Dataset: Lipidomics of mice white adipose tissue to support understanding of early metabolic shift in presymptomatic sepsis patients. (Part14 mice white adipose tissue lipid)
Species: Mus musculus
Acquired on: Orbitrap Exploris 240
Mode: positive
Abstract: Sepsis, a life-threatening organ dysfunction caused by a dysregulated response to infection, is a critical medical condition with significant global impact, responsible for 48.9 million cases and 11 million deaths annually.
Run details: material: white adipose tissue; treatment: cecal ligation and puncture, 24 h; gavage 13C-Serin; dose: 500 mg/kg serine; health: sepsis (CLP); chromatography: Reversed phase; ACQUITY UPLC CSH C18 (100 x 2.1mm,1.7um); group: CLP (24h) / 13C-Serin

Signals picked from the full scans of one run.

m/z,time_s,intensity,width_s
446.375,180,9.4e5,3
468.357,181,8.5e5,3
764.160,181,2.9e5,3
746.595,182,2.5e6,3
312.362,182,1.2e6,5
762.569,182,8.2e5,3
742.637,182,5.6e5,3
761.483,182,2.5e5,3
1113.886,182,2.4e5,3
784.663,182,2.0e5,3
515.329,183,9.5e5,4
758.437,183,5.9e5,4
573.226,183,5.5e5,3
427.290,183,5.1e5,3
511.256,183,5.0e5,4
548.202,183,4.9e5,3
653.503,183,4.7e5,3
783.461,183,4.4e5,3
537.310,183,4.0e5,3
801.576,183,3.8e5,3
331.248,183,3.8e5,15
381.298,183,2.9e5,3
1129.862,183,2.4e5,3
719.561,183,2.0e5,4
769.575,183,1.9e5,3
710.409,183,1.4e6,4
210.110,183,1.1e6,5
271.916,183,7.9e5,4
336.221,183,6.2e5,5
639.409,183,5.8e5,3
230.890,183,5.7e5,4
277.008,183,4.7e5,5
429.173,183,4.6e5,4
273.955,183,4.0e5,5
920.644,183,3.8e5,4
232.890,183,3.8e5,4
250.901,183,3.7e5,4
588.418,183,3.7e5,4
906.592,183,3.5e5,4
704.516,183,2.4e5,5
812.477,183,2.2e5,3
234.961,183,2.0e5,4
695.442,183,2.0e5,3
500.125,183,1.9e5,3
232.928,184,2.6e6,5
255.944,184,2.4e6,5
469.232,184,1.8e6,5
425.152,184,1.4e6,4
411.243,184,1.4e6,5
450.201,184,1.3e6,5
500.174,184,1.2e6,4
441.125,184,1.2e6,4
466.178,184,1.1e6,5
239.967,184,9.6e5,5
443.163,184,8.7e5,5
274.975,184,8.7e5,4
597.504,184,8.0e5,4
216.951,184,7.9e5,5
482.151,184,7.8e5,5
568.162,184,7.0e5,4
497.162,184,6.7e5,4
635.387,184,6.5e5,5
395.220,184,6.5e5,5
485.209,184,6.4e5,4
707.397,184,6.4e5,4
258.998,184,6.4e5,4
248.900,184,6.3e5,5
427.185,184,5.9e5,4
679.468,184,5.4e5,4
273.917,184,5.4e5,5
430.274,184,4.9e5,5
257.977,184,4.4e5,4
250.939,184,4.0e5,4
467.205,184,3.8e5,5
460.152,184,3.5e5,4
409.174,184,3.5e5,4
667.404,184,3.3e5,3
696.356,184,3.2e5,4
401.179,184,2.8e5,4
668.362,184,2.7e5,4
357.147,184,2.7e5,5
660.436,184,2.6e5,4
486.147,184,2.6e5,5
218.910,184,2.5e5,4
341.200,184,2.4e5,4
651.359,184,2.4e5,4
877.638,184,2.3e5,4
692.386,184,2.3e5,3
490.146,184,2.2e5,4
371.163,184,2.2e5,5
736.464,184,2.1e5,4
449.119,184,2.1e5,4
470.170,184,2.1e5,4
514.226,184,2.0e5,4
723.546,184,1.9e5,5
387.269,184,1.9e5,6
481.155,184,1.9e5,3
718.349,184,1.8e5,4
471.301,184,1.8e5,4
506.191,185,1.7e6,5
